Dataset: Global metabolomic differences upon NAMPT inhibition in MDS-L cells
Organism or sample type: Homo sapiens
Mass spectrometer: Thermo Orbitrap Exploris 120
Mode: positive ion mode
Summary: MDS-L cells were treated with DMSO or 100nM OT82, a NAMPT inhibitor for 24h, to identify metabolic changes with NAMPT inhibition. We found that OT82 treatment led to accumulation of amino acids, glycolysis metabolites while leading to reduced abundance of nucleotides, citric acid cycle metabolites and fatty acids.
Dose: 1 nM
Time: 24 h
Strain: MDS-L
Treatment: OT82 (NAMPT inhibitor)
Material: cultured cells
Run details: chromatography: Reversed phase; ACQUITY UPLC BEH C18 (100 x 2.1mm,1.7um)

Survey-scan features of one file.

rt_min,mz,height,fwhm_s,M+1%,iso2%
3.47,142.134,3.0e4,4,-,-
3.47,83.061,5.0e5,1,3,-
3.47,128.118,2.9e5,4,-,-
3.47,111.092,1.8e5,1,-,-
3.47,97.076,1.5e5,1,-,-
3.47,140.082,1.3e5,6,-,-
3.47,163.098,1.0e5,2,-,-
3.47,113.108,1.0e5,1,-,-
3.47,153.113,9.9e4,1,-,-
3.47,98.071,8.6e4,4,-,-
3.47,95.061,6.7e4,1,-,-
3.47,155.129,6.6e4,1,-,-
3.47,122.071,6.6e4,4,-,-
3.47,167.129,6.2e4,1,-,-
3.47,138.103,5.4e4,4,-,-
3.47,149.082,5.3e4,1,-,-
3.47,70.065,5.1e4,1,-,-
3.47,136.087,4.8e4,4,-,-
3.47,125.107,4.8e4,4,-,-
3.47,169.145,4.5e4,2,-,-
3.47,101.035,4.2e4,5,-,-
3.47,140.118,4.2e4,4,-,-
3.47,151.098,4.1e4,2,-,-
3.47,101.108,4.0e4,4,-,-
3.47,161.082,3.6e4,2,-,-
3.47,131.082,3.3e4,2,-,-
3.47,194.140,3.0e4,2,-,-
3.49,85.076,3.4e5,2,-,-
3.50,242.096,2.9e4,82,-,-
3.51,930.227,5.1e4,10,74,-
3.51,110.522,3.4e4,2,-,-
3.51,145.170,1.2e5,53,-,-
3.51,105.954,4.9e4,21,-,-
3.53,85.076,4.9e5,1,-,-
3.53,113.071,4.0e5,2,-,-
3.53,83.061,3.1e5,1,-,-
3.53,110.071,7.8e4,1,-,-
3.53,107.061,5.6e4,1,-,-
3.53,99.055,4.3e5,1,-,-
3.53,87.092,1.6e5,2,-,-
3.53,111.092,9.4e4,1,-,-
3.53,97.076,9.1e4,1,-,-
3.53,112.087,5.9e4,2,-,-
3.53,95.061,4.9e4,2,-,-
3.53,82.053,2.9e4,5,-,-
3.54,929.226,5.4e4,12,-,-
3.54,174.128,1.1e5,2,-,-
3.56,310.311,7.7e4,3,18,-
3.56,110.522,2.9e4,2,-,-
3.56,128.118,2.7e5,4,-,-
3.56,112.087,1.1e5,2,-,-
3.56,101.035,5.0e4,2,-,-
3.57,103.956,8.7e4,14,-,-
3.57,105.954,5.1e4,4,-,-
3.57,99.092,6.6e4,2,-,-
3.57,122.071,5.2e4,5,-,-
3.57,138.103,5.1e4,4,-,-
3.57,114.103,4.9e4,2,-,-
3.57,140.118,4.5e4,4,-,-
3.57,154.134,3.6e4,5,-,-
3.58,98.071,8.1e4,5,-,-
3.58,107.061,7.2e4,2,-,-
3.58,519.139,7.0e4,8,42,17
3.58,96.068,5.2e4,3,-,-
3.58,86.079,2.8e4,3,-,-
3.59,612.181,3.2e5,12,-,-
3.59,638.216,2.2e5,12,56,34
3.59,123.964,1.1e5,14,-,-
3.59,256.962,2.7e4,17,-,-
3.59,540.159,1.5e5,7,-,-
3.59,557.095,1.1e5,8,40,34
3.59,110.522,3.3e4,3,-,-
3.59,615.140,3.0e4,13,56,-
3.60,163.098,1.0e5,2,-,-
3.60,560.502,8.5e4,11,36,-
3.60,149.082,4.1e4,2,-,-
3.60,568.192,3.7e4,6,-,-
3.60,129.066,3.4e4,3,-,-
3.60,148.087,3.1e4,2,-,-
3.60,99.055,4.6e5,1,-,-
3.60,113.071,4.5e5,2,-,-
3.60,83.061,3.9e5,1,-,-
3.60,111.092,1.2e5,1,-,-
3.60,95.061,5.7e4,1,-,-
3.60,108.068,4.5e4,1,-,-
3.60,167.093,4.0e4,2,-,-
3.60,161.082,3.7e4,4,-,-
3.60,174.090,2.9e4,2,-,-
3.60,131.082,2.8e4,2,-,-
3.61,153.113,6.9e4,5,-,-
3.61,181.145,3.0e4,2,-,-
3.61,613.182,1.3e5,13,34,-
3.61,545.115,2.9e4,6,-,-
3.62,110.522,3.3e4,2,-,-
3.63,87.092,3.3e5,1,-,-
3.63,126.103,1.6e5,1,-,-
3.63,113.107,1.0e5,3,-,-
3.63,97.076,9.2e4,1,-,-
3.63,110.071,8.9e4,1,-,-
3.63,179.093,6.9e4,1,-,-
